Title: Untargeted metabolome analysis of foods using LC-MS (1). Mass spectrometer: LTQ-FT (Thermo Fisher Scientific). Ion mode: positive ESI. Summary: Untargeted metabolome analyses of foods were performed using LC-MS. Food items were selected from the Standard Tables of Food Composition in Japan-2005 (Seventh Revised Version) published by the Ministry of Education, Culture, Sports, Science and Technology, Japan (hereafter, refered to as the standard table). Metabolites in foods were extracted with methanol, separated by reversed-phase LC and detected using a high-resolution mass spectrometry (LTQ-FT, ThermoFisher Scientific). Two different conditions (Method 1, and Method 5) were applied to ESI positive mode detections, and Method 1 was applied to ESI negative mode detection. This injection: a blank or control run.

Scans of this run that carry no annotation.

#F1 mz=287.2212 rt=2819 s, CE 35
{"peaks": [[119.0914, 26.3], [128.8860, 52.8], [146.9966, 12.3], [215.0538, 40.5], [230.9104, 34.8], [246.9395, 38.1], [252.1753, 19.3], [269.2906, 100.0], [270.2082, 6.8]]}

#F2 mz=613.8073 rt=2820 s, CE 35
{"peaks": [[177.0702, 100.0], [356.1155, 44.7], [473.3084, 43.1], [567.7136, 70.0], [594.9158, 36.1], [596.8598, 86.9]]}

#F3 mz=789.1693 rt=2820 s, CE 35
{"peaks": [[635.5522, 100.0], [770.6285, 87.9]]}

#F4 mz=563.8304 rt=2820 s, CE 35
{"peaks": [[232.9124, 33.6], [255.1040, 33.2], [313.0237, 30.8], [326.8456, 11.7], [378.2168, 8.5], [383.3899, 29.2], [490.8029, 12.4], [505.3447, 28.2], [519.9194, 20.6], [533.6376, 71.9], [543.4766, 18.4], [545.4897, 100.0], [549.3696, 30.0]]}

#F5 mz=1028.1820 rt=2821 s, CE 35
{"peaks": [[435.0445, 42.6], [936.0953, 100.0]]}

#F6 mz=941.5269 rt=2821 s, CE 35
{"peaks": [[587.9158, 27.4], [836.7447, 8.7], [859.5406, 34.0], [884.8243, 100.0]]}

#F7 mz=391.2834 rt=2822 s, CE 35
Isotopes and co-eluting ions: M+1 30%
{"peaks": [[149.1403, 100.0], [150.0353, 95.2], [161.0035, 29.3], [167.8293, 18.0], [193.0526, 18.6], [260.7567, 27.1], [274.3085, 24.1], [279.2145, 35.1], [280.1514, 43.5], [318.8918, 38.2], [350.8676, 18.6], [361.1591, 36.6], [374.2892, 32.4], [375.3191, 19.4]]}

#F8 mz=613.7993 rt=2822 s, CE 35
{"peaks": [[255.8246, 18.8], [357.0645, 9.9], [394.0999, 17.4], [399.1357, 72.1], [483.4930, 53.3], [484.1675, 100.0], [521.2900, 24.4], [555.3068, 23.3], [560.3118, 87.4], [569.9122, 14.4], [570.7444, 63.3], [596.0474, 97.3], [597.1586, 32.3]]}

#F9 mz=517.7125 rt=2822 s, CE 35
{"peaks": [[276.9556, 3.7], [347.0005, 4.5], [348.8425, 4.1], [385.4638, 10.8], [449.6564, 10.6], [459.4647, 5.6], [471.2654, 4.1], [499.1175, 19.5], [500.4723, 100.0], [501.3589, 4.1]]}

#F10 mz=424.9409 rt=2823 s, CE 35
{"peaks": [[137.0554, 9.4], [173.0571, 8.6], [285.1974, 7.3], [335.1259, 6.3], [337.2175, 15.8], [347.3051, 9.3], [349.0523, 9.4], [353.1309, 10.5], [365.3774, 15.5], [383.9674, 6.7], [406.7879, 12.5], [407.4119, 100.0], [415.6881, 8.5], [416.9917, 8.4]]}

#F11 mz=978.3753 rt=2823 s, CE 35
{"peaks": [[956.1846, 100.0]]}

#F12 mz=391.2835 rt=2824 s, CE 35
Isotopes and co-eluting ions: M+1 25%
{"peaks": [[148.8444, 100.0], [149.9115, 21.3], [167.1818, 15.3], [167.8621, 80.5], [261.9778, 42.9], [280.0001, 93.2], [284.9065, 24.1], [361.0900, 25.4], [374.7343, 24.4]]}
